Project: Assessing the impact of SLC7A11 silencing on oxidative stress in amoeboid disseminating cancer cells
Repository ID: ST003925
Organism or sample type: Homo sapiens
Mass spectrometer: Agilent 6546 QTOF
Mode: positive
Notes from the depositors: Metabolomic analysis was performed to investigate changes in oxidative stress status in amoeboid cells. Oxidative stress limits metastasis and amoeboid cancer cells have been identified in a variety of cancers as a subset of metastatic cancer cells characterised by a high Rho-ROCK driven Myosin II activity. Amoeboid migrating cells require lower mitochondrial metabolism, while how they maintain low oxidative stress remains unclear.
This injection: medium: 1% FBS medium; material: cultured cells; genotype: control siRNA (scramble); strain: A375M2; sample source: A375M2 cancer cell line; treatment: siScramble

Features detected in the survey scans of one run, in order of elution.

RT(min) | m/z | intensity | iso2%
4.35 | 138.066 | 1.3e4 | -
4.35 | 186.021 | 1.3e4 | -
4.35 | 486.961 | 1.2e4 | -
4.35 | 311.006 | 7.1e3 | -
4.35 | 112.021 | 6.7e3 | -
4.35 | 449.003 | 6.4e3 | -
4.35 | 640.943 | 5.3e3 | -
4.37 | 464.979 | 2.2e4 | -
4.37 | 204.032 | 8.3e3 | -
4.37 | 508.943 | 7.8e3 | -
4.37 | 156.076 | 7.7e3 | -
4.37 | 272.019 | 5.9e3 | -
4.39 | 195.112 | 1.5e4 | -
4.39 | 217.013 | 1.3e4 | -
4.42 | 214.927 | 1.1e4 | -
4.42 | 418.058 | 9.3e3 | -
4.44 | 167.996 | 1.4e4 | -
4.44 | 121.991 | 9.9e3 | -
4.44 | 387.923 | 6.6e3 | -
4.44 | 281.074 | 6.5e3 | -
4.45 | 365.941 | 1.3e4 | -
4.45 | 174.013 | 1.2e4 | -
4.45 | 140.002 | 1.1e4 | -
4.45 | 327.982 | 9.0e3 | 24
4.45 | 381.907 | 8.4e3 | -
4.45 | 214.002 | 6.8e3 | -
4.45 | 519.925 | 6.6e3 | -
4.45 | 297.037 | 6.4e3 | -
4.45 | 198.962 | 6.0e3 | -
4.47 | 519.923 | 5.9e3 | -
4.47 | 239.042 | 5.8e3 | -
4.49 | 198.024 | 5.6e3 | -
4.50 | 129.138 | 7.7e3 | -
4.50 | 153.102 | 5.4e3 | -
4.52 | 245.050 | 1.3e4 | -
4.52 | 436.978 | 6.9e3 | -
4.52 | 280.091 | 6.3e3 | -
4.54 | 414.997 | 1.3e4 | -
4.54 | 239.034 | 5.5e3 | -
4.55 | 156.084 | 2.3e4 | -
4.57 | 143.117 | 6.7e3 | -
4.57 | 171.121 | 5.4e3 | -
4.59 | 129.102 | 1.7e4 | -
4.59 | 126.062 | 9.7e3 | -
4.60 | 155.089 | 2.1e4 | -
4.62 | 101.071 | 7.3e3 | -
4.64 | 212.879 | 6.7e3 | -
4.69 | 264.898 | 6.3e3 | -
4.74 | 959.961 | 7.7e3 | -
4.74 | 648.754 | 5.4e3 | -
4.75 | 102.943 | 6.9e3 | -
4.75 | 112.112 | 6.0e3 | -
4.77 | 450.811 | 9.9e3 | -
4.80 | 230.890 | 1.2e4 | -
4.84 | 418.867 | 5.6e3 | -
4.85 | 116.941 | 2.7e4 | -
4.87 | 304.886 | 5.2e3 | -
4.89 | 456.827 | 1.1e4 | -
4.89 | 258.881 | 1.0e4 | -
4.90 | 406.853 | 5.5e3 | -
4.90 | 282.892 | 5.2e3 | -
4.95 | 434.844 | 1.7e4 | -
4.97 | 278.906 | 9.2e3 | -
4.97 | 158.969 | 8.4e3 | -
4.99 | 176.980 | 5.9e3 | -
5.00 | 136.061 | 1.8e4 | -
5.00 | 484.276 | 1.7e4 | -
5.00 | 196.916 | 1.2e4 | -
5.00 | 348.069 | 1.1e4 | -
5.00 | 112.050 | 8.6e3 | -
5.00 | 340.269 | 8.5e3 | -
5.00 | 152.056 | 5.7e3 | -
5.05 | 326.930 | 1.3e4 | -
5.05 | 342.896 | 1.1e4 | -
5.05 | 396.898 | 8.2e3 | -
5.07 | 304.949 | 1.6e4 | -
5.07 | 140.950 | 1.3e4 | -
5.07 | 288.972 | 9.2e3 | -
5.07 | 396.892 | 8.2e3 | -
5.07 | 348.913 | 8.2e3 | -
5.07 | 128.986 | 7.8e3 | -
5.07 | 366.040 | 5.4e3 | -
5.07 | 943.987 | 5.2e3 | -
5.09 | 372.871 | 1.1e4 | -
5.10 | 212.053 | 9.9e3 | -
5.10 | 143.081 | 9.8e3 | -
5.10 | 348.121 | 7.9e3 | -
5.12 | 198.037 | 1.2e4 | -
5.12 | 126.936 | 1.1e4 | -
5.12 | 100.963 | 5.6e3 | -
5.14 | 389.965 | 1.0e4 | -
5.15 | 253.079 | 2.2e4 | -
5.17 | 410.818 | 8.2e3 | -
5.17 | 396.885 | 7.7e3 | -
5.17 | 185.101 | 5.7e3 | -
5.20 | 231.097 | 1.1e4 | -
5.22 | 128.070 | 5.7e3 | -
5.24 | 150.056 | 1.2e4 | -
5.24 | 144.102 | 5.5e3 | -
5.27 | 145.049 | 7.3e3 | -
5.27 | 590.803 | 5.6e3 | -
5.29 | 186.095 | 6.9e3 | -
5.30 | 209.128 | 6.3e3 | -
5.30 | 236.910 | 5.4e3 | -
5.32 | 133.031 | 1.3e4 | -
5.32 | 272.160 | 1.0e4 | -
5.32 | 102.055 | 9.9e3 | -
5.32 | 104.052 | 8.3e3 | -
5.34 | 444.800 | 5.7e3 | -
5.35 | 314.951 | 9.7e3 | -
5.35 | 544.839 | 5.2e3 | -
5.37 | 136.024 | 8.1e3 | -
5.39 | 110.975 | 2.4e4 | -
5.39 | 154.965 | 2.3e4 | -
5.40 | 352.909 | 1.7e4 | -
5.40 | 535.986 | 9.3e3 | -
5.40 | 270.975 | 8.5e3 | -
5.42 | 368.875 | 2.2e4 | -
5.42 | 376.906 | 6.2e3 | -
5.44 | 252.865 | 7.2e3 | -
5.45 | 632.788 | 7.1e3 | -
5.47 | 566.845 | 1.6e4 | -
5.47 | 270.875 | 5.9e3 | -
5.49 | 923.010 | 6.5e3 | -
5.50 | 376.893 | 1.5e4 | -
5.54 | 922.007 | 2.3e4 | -
5.60 | 121.051 | 2.0e4 | -
5.60 | 214.927 | 2.0e4 | -
5.60 | 280.090 | 5.6e3 | -
5.67 | 197.923 | 5.8e3 | -
5.74 | 119.056 | 6.7e3 | -
5.75 | 124.047 | 1.4e4 | -
5.75 | 109.064 | 8.2e3 | -
5.75 | 182.090 | 5.9e3 | -
5.77 | 414.840 | 9.5e3 | -
5.79 | 289.016 | 2.3e4 | 7
5.79 | 352.339 | 1.3e4 | -
5.79 | 295.033 | 1.2e4 | -
5.80 | 152.037 | 5.9e3 | -
5.80 | 198.962 | 5.6e3 | -
5.82 | 251.069 | 1.8e4 | -
5.82 | 464.979 | 9.3e3 | -
5.82 | 273.038 | 7.0e3 | -
5.84 | 273.051 | 2.0e4 | -
5.84 | 226.045 | 6.5e3 | -
5.85 | 183.084 | 6.7e3 | -
5.87 | 103.054 | 1.1e4 | -
5.87 | 327.079 | 8.6e3 | -
5.87 | 117.057 | 5.4e3 | -
5.87 | 272.215 | 5.4e3 | -
5.89 | 137.059 | 9.8e3 | -
5.89 | 129.138 | 7.4e3 | -
5.90 | 121.064 | 2.4e4 | -
5.90 | 107.049 | 1.6e4 | -
5.90 | 204.063 | 1.1e4 | -
5.90 | 395.991 | 1.0e4 | -
5.92 | 105.044 | 1.3e4 | -
5.92 | 118.065 | 1.1e4 | -
5.92 | 959.977 | 5.6e3 | -
5.94 | 117.931 | 1.1e4 | -
5.94 | 224.886 | 6.1e3 | -
5.94 | 271.916 | 5.6e3 | -
5.95 | 959.963 | 8.5e3 | -
5.95 | 590.803 | 5.8e3 | -
5.99 | 374.904 | 1.8e4 | -
6.00 | 218.889 | 1.2e4 | -
6.00 | 218.910 | 7.3e3 | -
6.02 | 604.791 | 1.2e4 | -
6.04 | 166.057 | 9.4e3 | -
6.04 | 396.896 | 8.4e3 | -
6.04 | 626.771 | 8.1e3 | -
6.05 | 396.886 | 9.2e3 | -
6.10 | 352.934 | 5.6e3 | -
6.12 | 246.934 | 1.9e4 | -
6.14 | 223.068 | 1.9e4 | -
6.14 | 201.086 | 1.3e4 | -
6.14 | 414.997 | 6.8e3 | -
6.15 | 113.071 | 1.4e4 | -
6.17 | 200.938 | 6.4e3 | -
6.19 | 406.945 | 1.3e4 | -
6.19 | 215.016 | 9.6e3 | -
6.19 | 198.962 | 5.5e3 | -
6.22 | 923.011 | 5.4e3 | -
6.25 | 304.886 | 6.1e3 | -
6.30 | 252.143 | 5.4e3 | -
6.32 | 294.117 | 8.7e3 | -
6.32 | 176.980 | 8.1e3 | -
6.32 | 564.048 | 5.4e3 | -
6.34 | 118.947 | 7.6e3 | -
6.34 | 542.067 | 6.1e3 | -
6.35 | 664.115 | 2.1e4 | -
6.35 | 428.036 | 7.3e3 | -
6.35 | 233.891 | 5.8e3 | -
6.37 | 686.095 | 6.3e3 | -
6.40 | 398.874 | 8.2e3 | -
6.44 | 214.927 | 2.0e4 | -
6.47 | 764.786 | 5.8e3 | -
6.49 | 110.008 | 7.8e3 | -
6.52 | 272.134 | 9.0e3 | -
6.52 | 156.980 | 7.7e3 | -
